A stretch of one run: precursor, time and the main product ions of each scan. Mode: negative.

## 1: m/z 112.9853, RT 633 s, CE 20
VERY STRONG | 107.0796
STRONG | 109.1147

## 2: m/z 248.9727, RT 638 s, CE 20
VERY STRONG | 248.9711
MEDIUM | 178.9923, 232.2047
WEAK | 234.9570, 132.9671, 232.8991, 179.0315

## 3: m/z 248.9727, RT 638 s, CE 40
VERY STRONG | 138.9955
STRONG | 105.0389, 188.8824, 229.2209
MEDIUM | 152.0674, 170.9525, 153.1326, 132.8609, 112.1277, 218.2584

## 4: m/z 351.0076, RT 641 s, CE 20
VERY STRONG | 267.0026, 200.9970, 216.9913, 290.9867, 331.0039, 106.9938, 225.9868, 310.9913
STRONG | 323.9246
MEDIUM | 126.9099, 139.1778, 214.9333, 267.0590, 124.1676

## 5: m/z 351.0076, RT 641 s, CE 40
VERY STRONG | 135.0027, 178.9879, 240.9900, 143.0127
STRONG | 184.9972, 307.7923, 111.9976, 328.1074
MEDIUM | 179.7917, 311.8125, 282.0350, 337.8430, 135.0307, 310.0104

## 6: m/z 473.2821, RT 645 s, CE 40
VERY STRONG | 473.2852, 328.9852, 221.0054, 216.9884
STRONG | 205.1540, 164.9908, 288.9853, 223.0153, 457.2476, 278.9849, 264.9851, 458.2530, 234.9944, 205.2385

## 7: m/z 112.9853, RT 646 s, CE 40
VERY STRONG | 105.5025

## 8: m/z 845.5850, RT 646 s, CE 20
VERY STRONG | 620.3926, 241.2137, 171.1012, 201.1136
STRONG | 466.2952, 125.0973, 636.3848, 169.0858, 650.3983, 607.6603, 565.0479, 650.3545, 236.9981, 542.5052

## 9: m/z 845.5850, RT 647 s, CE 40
VERY STRONG | 241.2151, 171.1010
STRONG | 125.0955
MEDIUM | 488.0066, 303.2212, 187.0956, 100.9586, 518.9937, 224.0686, 785.6147, 460.9779, 387.0049, 430.0042, 419.0088

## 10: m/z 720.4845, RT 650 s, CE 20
VERY STRONG | 720.4895, 255.2330, 253.2166
STRONG | 254.2184, 227.2009, 281.2479, 660.4588, 228.2042, 277.0312, 617.1060, 258.9968, 448.9834, 667.5605, 507.0242

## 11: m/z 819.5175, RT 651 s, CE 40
VERY STRONG | 281.2489
MEDIUM | 327.2296, 282.2511, 283.2405, 296.2303, 326.6658, 580.0059
WEAK | 335.0350, 819.5249, 151.1470, 281.3119, 303.2286, 283.3043, 282.3158

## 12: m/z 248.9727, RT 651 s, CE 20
VERY STRONG | 248.9705
STRONG | 112.9841, 228.9881
WEAK | 155.8897, 143.8721, 206.9604

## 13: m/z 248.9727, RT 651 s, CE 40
VERY STRONG | 178.0074
STRONG | 188.9684
MEDIUM | 145.0085, 217.0998

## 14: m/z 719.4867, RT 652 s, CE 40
VERY STRONG | 255.2323, 253.2165
STRONG | 281.2489, 227.1988, 202.9955
MEDIUM | 473.2746, 332.9931, 645.6198, 243.0104, 559.9800, 435.0009, 626.6442, 331.9998, 136.9841

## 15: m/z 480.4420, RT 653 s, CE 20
VERY STRONG | 297.0146, 296.9768, 161.0231, 316.0102, 356.9775, 480.4451, 267.9980
STRONG | 306.9756, 226.9902, 375.0023, 168.9866, 173.9521
MEDIUM | 357.0298, 232.1410

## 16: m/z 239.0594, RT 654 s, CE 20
VERY STRONG | 135.0806
MEDIUM | 209.7557, 175.9848, 110.9271, 171.1935, 135.1306, 213.0668, 136.8579, 219.0715, 194.0491, 166.8274, 211.0009, 192.2082, 219.7719

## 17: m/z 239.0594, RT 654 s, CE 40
VERY STRONG | 126.0302, 131.0915
STRONG | 169.2114, 186.9902, 191.7987, 184.1024, 140.8563

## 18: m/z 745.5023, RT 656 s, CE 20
VERY STRONG | 745.5027, 253.2156, 281.2492
STRONG | 254.2224
MEDIUM | 686.4648, 280.2342, 621.0344, 257.1018, 309.2763, 252.2000, 465.2482, 699.0751, 469.0153
WEAK | 699.0995

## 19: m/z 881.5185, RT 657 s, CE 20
VERY STRONG | 881.5223
MEDIUM | 303.2328, 835.7016, 648.9770, 596.0126, 412.9856, 450.9973, 403.9616, 473.2436, 729.6656, 675.0287, 144.0066, 607.0411, 593.0415

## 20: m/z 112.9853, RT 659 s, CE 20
VERY STRONG | 110.3091
STRONG | 102.2427

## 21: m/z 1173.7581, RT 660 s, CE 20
VERY STRONG | 1173.7587
MEDIUM | 601.0127, 711.3917, 231.0016, 258.0198, 993.0305, 1129.7433, 443.9951, 387.2116, 774.5013, 1113.8274, 940.1115, 705.3056, 613.9954

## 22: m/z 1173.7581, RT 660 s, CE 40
VERY STRONG | 1173.7598
MEDIUM | 112.9855, 179.1058, 413.0456, 859.5191, 965.0746, 482.9899, 513.0377, 848.9825, 205.1591, 492.0076, 511.0028, 407.2225, 459.2345

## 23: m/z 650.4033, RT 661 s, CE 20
VERY STRONG | 504.9908, 565.0439, 304.9937, 525.0524, 542.9575, 191.0017, 562.5660
STRONG | 422.9788, 375.0241, 438.3610, 402.9944, 394.9929, 420.9758, 462.0391

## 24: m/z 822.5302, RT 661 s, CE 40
VERY STRONG | 283.2399, 282.2519, 431.9817, 344.9707
STRONG | 190.0083, 501.9926, 281.2471, 586.9822, 330.2596, 367.0132, 622.6117, 327.2300, 331.2684, 624.9741

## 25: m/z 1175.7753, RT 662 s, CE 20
VERY STRONG | 1175.7738
STRONG | 441.0764, 334.9942
MEDIUM | 650.9973, 339.2921, 955.0125, 1096.0216, 1155.2178, 972.9755, 1036.0409, 1044.1010, 473.2650, 725.0908, 757.6449

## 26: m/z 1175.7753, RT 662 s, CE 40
VERY STRONG | 1175.7733
STRONG | 205.1579, 517.0861, 958.6150, 121.0271, 739.4363, 957.6205, 951.0124
MEDIUM | 881.0117, 244.9841, 874.9984, 972.0203, 817.1274, 1156.0808

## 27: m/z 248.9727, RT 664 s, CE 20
VERY STRONG | 248.9745
STRONG | 228.9850
WEAK | 108.0216, 108.0532

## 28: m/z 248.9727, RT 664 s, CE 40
VERY STRONG | 103.3284
STRONG | 193.7150, 238.2619, 106.8844
MEDIUM | 226.4448, 143.7928, 179.7570

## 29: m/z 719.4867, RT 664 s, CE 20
VERY STRONG | 719.4904, 255.2350, 253.2168
STRONG | 227.1998, 281.2453, 152.9962
MEDIUM | 271.1325, 369.9957, 599.9916, 541.0405, 620.9895, 276.0117, 656.3544, 245.0233

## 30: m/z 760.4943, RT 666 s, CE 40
VERY STRONG | 253.2170
STRONG | 199.0040, 327.2307, 239.1986, 222.9828, 450.2637, 190.0092, 151.1436, 284.2451, 177.1682, 413.9785, 388.9791, 137.0988
MEDIUM | 281.2422

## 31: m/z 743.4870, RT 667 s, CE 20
VERY STRONG | 743.4890
STRONG | 253.2152, 279.2323
MEDIUM | 199.0114, 477.9751, 450.0360, 211.0173, 152.9911, 305.2441, 346.9851, 198.9964, 299.1562, 554.9973, 500.2169

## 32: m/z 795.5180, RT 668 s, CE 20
VERY STRONG | 795.5163
STRONG | 281.2497, 303.2321
MEDIUM | 279.2331, 259.2461, 133.0110, 287.2737, 305.2463, 307.2617, 479.4627, 152.9989
WEAK | 342.0100, 767.8723, 489.2515

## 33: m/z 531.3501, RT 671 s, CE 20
VERY STRONG | 531.3470, 233.0226
STRONG | 487.3541, 127.0392, 159.0668, 335.2954, 426.9795
MEDIUM | 462.9764, 427.0010
WEAK | 203.0082, 233.1061, 181.9701, 142.0845, 267.1493

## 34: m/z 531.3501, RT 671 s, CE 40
VERY STRONG | 259.9989, 347.0147
STRONG | 211.1224
MEDIUM | 292.9860, 260.0611
WEAK | 360.4275

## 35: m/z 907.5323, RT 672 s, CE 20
VERY STRONG | 907.5320
MEDIUM | 113.0598, 137.0612
WEAK | 241.0141, 680.0334, 379.9891, 888.1082, 704.0389, 763.0315, 479.2039, 457.2401, 761.9106, 777.7319, 303.2341

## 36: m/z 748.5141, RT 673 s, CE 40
VERY STRONG | 253.2181
STRONG | 282.2503, 283.2539, 255.2251, 227.2022, 254.2182
MEDIUM | 168.0428, 152.9968, 280.2360, 224.0684, 284.2564, 504.3890, 281.2432, 228.2010

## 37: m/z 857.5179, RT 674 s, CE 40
VERY STRONG | 281.2465, 279.2339, 857.5191, 241.0077, 152.9953
STRONG | 277.2174, 190.9931, 115.0374, 278.1044, 282.2495, 305.2459, 134.9858, 417.2364, 133.1012

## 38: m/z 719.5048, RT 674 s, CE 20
VERY STRONG | 659.5132
STRONG | 253.2167
MEDIUM | 660.5130, 255.2307
WEAK | 389.1976, 660.4131, 343.7099, 281.2463, 658.6740, 617.0182, 405.0687, 660.4481, 683.5907, 448.8854

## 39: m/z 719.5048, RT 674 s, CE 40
VERY STRONG | 253.2163, 168.0434, 255.2348
STRONG | 659.5122, 152.9952
MEDIUM | 282.2503, 254.2211, 129.0558, 281.2486, 449.3136, 227.2022, 513.0270, 507.4756, 256.0890

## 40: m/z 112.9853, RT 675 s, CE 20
VERY STRONG | 111.0809

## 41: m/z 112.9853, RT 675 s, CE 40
VERY STRONG | 108.7184

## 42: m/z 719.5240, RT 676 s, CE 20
VERY STRONG | 659.5129
MEDIUM | 255.2339, 168.0443, 253.2155, 281.2478, 660.5148, 143.0697
WEAK | 257.2250, 152.9974, 435.2465, 659.6199, 183.0957, 515.0130, 662.1526

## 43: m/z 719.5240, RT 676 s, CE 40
VERY STRONG | 659.5132, 168.0420
STRONG | 255.2293, 253.2173, 281.2468
MEDIUM | 375.0030, 504.5141, 254.2148, 506.9778, 660.5209, 631.6324, 257.2232, 699.0053, 152.9968

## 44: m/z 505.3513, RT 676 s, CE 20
VERY STRONG | 224.9936, 309.0169, 258.9872, 214.0154, 143.0686
STRONG | 147.0823, 335.1237, 495.0246, 404.9856, 447.3299, 505.3552, 297.0758
MEDIUM | 441.0085, 321.0086

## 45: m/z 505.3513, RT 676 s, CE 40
VERY STRONG | 186.0323, 245.0008, 270.9955, 265.9921
STRONG | 473.6656, 122.9696
MEDIUM | 116.9940, 292.9941, 341.1649, 467.1130, 148.9707, 133.1175
WEAK | 266.0940, 313.7401

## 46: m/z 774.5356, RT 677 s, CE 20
VERY STRONG | 714.5043, 253.2141
STRONG | 281.2428, 255.2355, 165.0159
MEDIUM | 774.5324, 279.2289, 280.2350, 251.2010, 125.0638, 458.2672, 424.0244, 277.0215, 671.0454

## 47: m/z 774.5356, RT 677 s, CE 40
VERY STRONG | 253.2176
STRONG | 281.2453
MEDIUM | 279.2291, 325.1830, 441.0049, 489.9995, 404.2599, 395.3168, 431.0097, 506.9942, 232.9794
WEAK | 533.2372, 308.2700, 631.0359

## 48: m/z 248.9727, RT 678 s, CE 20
VERY STRONG | 248.9709
WEAK | 114.9244, 218.1154, 192.1359, 173.8466, 193.1921

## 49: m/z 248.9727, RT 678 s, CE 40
VERY STRONG | 157.9661
STRONG | 231.1702
MEDIUM | 183.0556, 232.1781, 235.1008

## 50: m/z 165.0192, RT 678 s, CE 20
VERY STRONG | 148.6187, 128.2451

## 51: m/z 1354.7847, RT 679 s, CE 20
VERY STRONG | 1354.7799
MEDIUM | 1031.0118
WEAK | 654.3589, 1296.9790, 290.0863, 1227.0834, 1175.1320, 1238.1693, 1348.0892, 1336.0583, 1181.4243, 943.7288, 649.5646, 1285.6898

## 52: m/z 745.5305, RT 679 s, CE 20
VERY STRONG | 685.5271
MEDIUM | 253.2169, 686.5316, 279.2347, 281.2464
WEAK | 152.9937, 659.0357, 645.5819, 491.2688, 168.0423, 343.1686, 687.1425, 463.2444, 255.2274

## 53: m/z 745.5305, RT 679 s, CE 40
VERY STRONG | 168.0424, 685.5272, 253.2175
STRONG | 281.2489
MEDIUM | 279.2343, 447.3001, 282.2516, 686.5270, 512.9633, 452.9791, 255.2381, 122.9867
WEAK | 307.2632, 685.4704

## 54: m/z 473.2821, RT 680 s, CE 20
VERY STRONG | 473.2808
MEDIUM | 255.0028, 185.1191, 278.9902, 328.9812, 127.0367, 353.0335, 428.9876, 235.0397
WEAK | 205.1588, 457.7007, 457.7753, 324.7319, 325.1393

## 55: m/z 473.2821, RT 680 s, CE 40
VERY STRONG | 473.2823
STRONG | 205.1582, 457.2520
MEDIUM | 234.9782, 240.9753, 270.9933, 274.9917, 276.9903, 206.1626, 291.9988, 268.9828
WEAK | 386.6633, 382.9668, 269.0056

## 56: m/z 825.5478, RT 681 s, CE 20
VERY STRONG | 765.5264
STRONG | 304.2361, 253.2159, 254.2196, 303.2305
MEDIUM | 473.2914, 538.0124, 437.0255, 825.5457, 764.5085, 566.0264, 155.0674, 330.2480, 567.9819

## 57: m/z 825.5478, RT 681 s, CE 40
VERY STRONG | 304.2357, 253.2167
STRONG | 303.2313, 168.0428, 254.2188, 485.2390, 227.2001
MEDIUM | 231.2110, 255.2292, 426.9940, 260.2454, 501.0067, 392.0213, 418.0327

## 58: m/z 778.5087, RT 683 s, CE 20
VERY STRONG | 778.5134
STRONG | 718.5327
MEDIUM | 253.2167, 635.0094, 143.0721, 732.4892, 595.1183, 337.0671, 167.1069, 533.0352, 508.9976, 254.2168, 627.0251, 283.2381

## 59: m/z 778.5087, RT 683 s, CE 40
VERY STRONG | 778.5134
STRONG | 253.2196, 254.2218
MEDIUM | 335.9815, 110.0687, 385.9848, 578.0164, 504.9785, 606.5484, 552.9825, 724.6216, 483.4857, 589.9995, 250.9857

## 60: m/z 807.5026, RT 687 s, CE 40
VERY STRONG | 255.2341, 241.0106, 253.2160
STRONG | 391.2267, 152.9981, 807.4991, 281.2472, 111.0436
MEDIUM | 427.0110, 153.9983, 664.9716, 506.9911, 484.9833, 289.9915

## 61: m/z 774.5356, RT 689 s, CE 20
VERY STRONG | 714.5078, 253.2180
MEDIUM | 279.2290, 774.5266, 281.2435, 478.2910
WEAK | 715.5098, 450.2564, 324.7800, 438.9601, 243.9847, 570.9911, 714.7341, 711.3825

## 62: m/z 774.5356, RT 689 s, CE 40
VERY STRONG | 253.2167
WEAK | 279.2348, 168.0432, 227.2043, 281.2476, 132.9905, 254.2172

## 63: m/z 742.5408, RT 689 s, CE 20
VERY STRONG | 696.5444
MEDIUM | 697.5400, 534.4856, 119.0364, 113.0262, 101.0197, 678.5660, 581.9698, 403.0086, 696.8183, 149.0423, 451.0313
WEAK | 516.4741, 255.2308

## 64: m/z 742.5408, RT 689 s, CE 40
VERY STRONG | 101.0234, 518.9892, 432.3136, 280.2632, 496.9867, 684.9777, 277.2174, 364.9864, 300.9910, 113.0247, 594.0081
STRONG | 452.2498, 507.0117, 198.9987

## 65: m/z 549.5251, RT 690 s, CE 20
VERY STRONG | 549.5256
MEDIUM | 257.0039, 188.9991
WEAK | 278.0016, 405.0205, 486.2022, 537.4400, 385.9950, 352.9785, 118.0218, 284.1003, 284.9976, 113.9311

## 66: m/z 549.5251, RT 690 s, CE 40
VERY STRONG | 549.5251
MEDIUM | 329.9876, 325.9937, 374.9874
WEAK | 253.0051, 487.4983, 222.1854, 469.9450, 339.9807, 225.0240, 306.9146, 505.5242, 241.0121, 326.0277

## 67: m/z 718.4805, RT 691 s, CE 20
VERY STRONG | 327.2320, 718.4827
STRONG | 283.2444, 123.0750, 405.9953
MEDIUM | 318.9763, 408.2464, 679.0444, 658.5542, 390.2414, 418.2653, 475.0024, 659.5035, 257.2257

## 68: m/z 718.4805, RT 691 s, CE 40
VERY STRONG | 192.1855, 133.0656, 408.2512, 254.2175, 162.9934, 563.2671, 168.0401, 683.6354
STRONG | 496.9732, 552.3536, 163.9927, 514.9717, 327.2359, 283.2374

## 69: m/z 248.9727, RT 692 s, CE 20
VERY STRONG | 248.9689
MEDIUM | 123.8872, 127.9971
WEAK | 239.2558, 106.0458, 186.0880, 114.9915, 222.8649, 107.9051, 167.9700, 159.8605, 241.1633

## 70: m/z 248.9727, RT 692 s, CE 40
VERY STRONG | 178.9886
STRONG | 248.9735
MEDIUM | 214.7753, 136.8492
WEAK | 193.1154

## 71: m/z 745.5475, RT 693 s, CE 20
VERY STRONG | 685.5279
MEDIUM | 686.5309, 281.2481, 253.2172, 168.0396, 255.2349, 313.0275, 418.9928
WEAK | 447.2785, 686.4682, 284.2442, 328.2293, 685.8739, 401.9659

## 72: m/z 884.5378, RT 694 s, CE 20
VERY STRONG | 884.5392
WEAK | 417.2440, 475.9808, 241.0128, 304.2361, 152.9913, 581.2950, 580.2502, 303.2330, 765.0375, 385.1482, 864.0644, 306.2619, 638.0085

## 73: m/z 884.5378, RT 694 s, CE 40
VERY STRONG | 281.2501, 884.5359, 303.2316, 282.2521, 223.0015
STRONG | 241.0110, 579.2918, 354.9754, 297.0341, 418.2410
MEDIUM | 417.2395, 580.2905, 439.2211, 259.0216

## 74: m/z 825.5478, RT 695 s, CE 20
VERY STRONG | 765.5250
MEDIUM | 255.2319, 302.2171, 764.5153, 243.0079, 303.2335, 460.3525, 400.9842, 463.2957, 766.4636, 478.2957, 766.5251, 304.2308
WEAK | 525.0203

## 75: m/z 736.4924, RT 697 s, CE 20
VERY STRONG | 303.2341, 736.4890
STRONG | 301.2175
MEDIUM | 480.3165, 453.2770, 140.0123, 554.9756, 412.9798, 227.1992, 302.2218, 632.3487, 473.0082, 253.2176, 112.9840

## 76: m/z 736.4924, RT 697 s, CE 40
VERY STRONG | 253.2175
STRONG | 205.1977, 241.2147, 364.9949, 303.1801, 259.2313, 616.5792
MEDIUM | 424.9710, 140.0091, 303.2300, 224.0043, 152.9949, 465.9890, 453.0050

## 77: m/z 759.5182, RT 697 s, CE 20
VERY STRONG | 759.5174
STRONG | 267.2325, 281.2446, 208.9849, 440.2066
MEDIUM | 367.0024, 417.2380, 295.2645, 382.0102, 214.9918, 554.9776, 615.0266, 283.2403, 327.2296

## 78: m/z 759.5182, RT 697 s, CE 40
VERY STRONG | 267.2311, 281.2489
STRONG | 253.2161
MEDIUM | 626.6196, 261.0086, 255.0032, 500.0040, 440.0154, 174.9974, 283.2618, 453.3215
WEAK | 477.2572, 379.0785, 574.0123

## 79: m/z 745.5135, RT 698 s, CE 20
VERY STRONG | 745.5026, 685.5269
STRONG | 281.2494, 253.2165
MEDIUM | 481.2471, 227.2048, 328.2327, 434.2621, 462.0637, 685.4805
WEAK | 435.2673, 390.6609, 280.2343, 685.4402

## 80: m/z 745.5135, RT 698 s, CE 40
VERY STRONG | 281.2481, 253.2168
STRONG | 685.5258, 168.0421
MEDIUM | 171.0049, 152.9924, 267.1970, 454.9841
WEAK | 251.1996, 209.0218, 169.0457, 515.0104, 280.2343, 254.2226

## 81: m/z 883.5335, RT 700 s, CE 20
VERY STRONG | 883.5338
MEDIUM | 417.2412, 241.0073
WEAK | 303.2297, 439.2220, 152.9926, 579.2850, 597.2968, 415.2158, 259.2419, 279.0017, 419.2429, 856.0637, 763.0038

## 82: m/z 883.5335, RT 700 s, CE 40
VERY STRONG | 303.2333, 281.2503, 152.9966
STRONG | 883.5255, 579.2906, 223.0070, 241.0071
MEDIUM | 279.2297, 417.2183, 417.2393, 599.3110, 301.2139, 205.1940, 435.2471

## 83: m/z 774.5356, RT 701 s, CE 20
VERY STRONG | 714.5090, 253.2167
MEDIUM | 715.5113, 225.1814, 254.2233
WEAK | 224.0670, 715.4044, 425.0002, 714.6017, 379.7824, 253.2691, 643.4462, 716.7570, 714.9933

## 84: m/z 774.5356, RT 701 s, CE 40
VERY STRONG | 253.2173
MEDIUM | 255.2317, 480.3025
WEAK | 279.2355, 479.0107, 251.1823, 280.2345, 224.0705, 281.2420, 254.1455, 483.0261, 152.9951

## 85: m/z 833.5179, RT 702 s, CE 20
VERY STRONG | 833.5180
MEDIUM | 297.0340, 382.0065
WEAK | 248.0256, 327.2303, 248.9787, 786.9605, 328.2374, 588.9757, 787.5002, 579.2875, 773.5824, 814.7272, 553.2788

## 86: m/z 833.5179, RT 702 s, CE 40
VERY STRONG | 253.2160, 281.2448, 833.5164
STRONG | 255.2379, 391.2257, 222.9975, 152.9924, 415.2226, 228.2014, 241.0094, 259.0131, 417.2327, 279.2286, 553.2796

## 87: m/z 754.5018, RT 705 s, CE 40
VERY STRONG | 253.2200, 303.2288
STRONG | 367.9933, 196.9949, 303.2053, 182.9854, 214.0482, 438.2982, 393.0121
MEDIUM | 452.3019, 555.0300, 426.9954, 307.2582, 400.9778

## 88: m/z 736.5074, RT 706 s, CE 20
VERY STRONG | 676.4935, 227.2014, 241.2140, 301.2179, 303.2310
STRONG | 253.2157, 309.2779, 589.0120, 245.0036, 232.9972, 259.2487, 569.0166, 452.2769, 574.9974

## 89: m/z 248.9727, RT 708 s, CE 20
VERY STRONG | 235.0369
STRONG | 148.0513, 181.1415, 156.0807
MEDIUM | 197.2343, 202.2015, 103.0132, 143.1266

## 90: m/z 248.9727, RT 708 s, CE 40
VERY STRONG | 236.9837, 159.1404
STRONG | 222.1440, 125.9756, 201.1745, 116.0341

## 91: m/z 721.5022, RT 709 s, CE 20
VERY STRONG | 255.2321, 721.4954
STRONG | 661.5290, 303.2300, 265.0137
MEDIUM | 662.5314, 398.4770, 311.2134, 351.2940, 153.1925, 457.0096, 198.9677, 456.9861, 549.5234

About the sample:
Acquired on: Agilent 6560 Ion Mobility
Preparation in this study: Cell lysis, methanol protein precipitation, MTBE liquid-liquid extraction with SPLASH LIPIDOMIX; hydrophobic phase analysed by reversed-phase LC-MS (Hypersil GOLD aQ) on Agilent 6560 ion mobility, negative mode.
Method: negative mode, DDA, reversed phase lipidomics
Run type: pooled QC
Sample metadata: chromatography: Reversed phase; Thermo Hypersil GOLD aQ (100 x 2.1mm,1.9um); material: Kidney
Data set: Hypertonic stress promotes intracellular lipid accumulation via glutamine anaplerosis
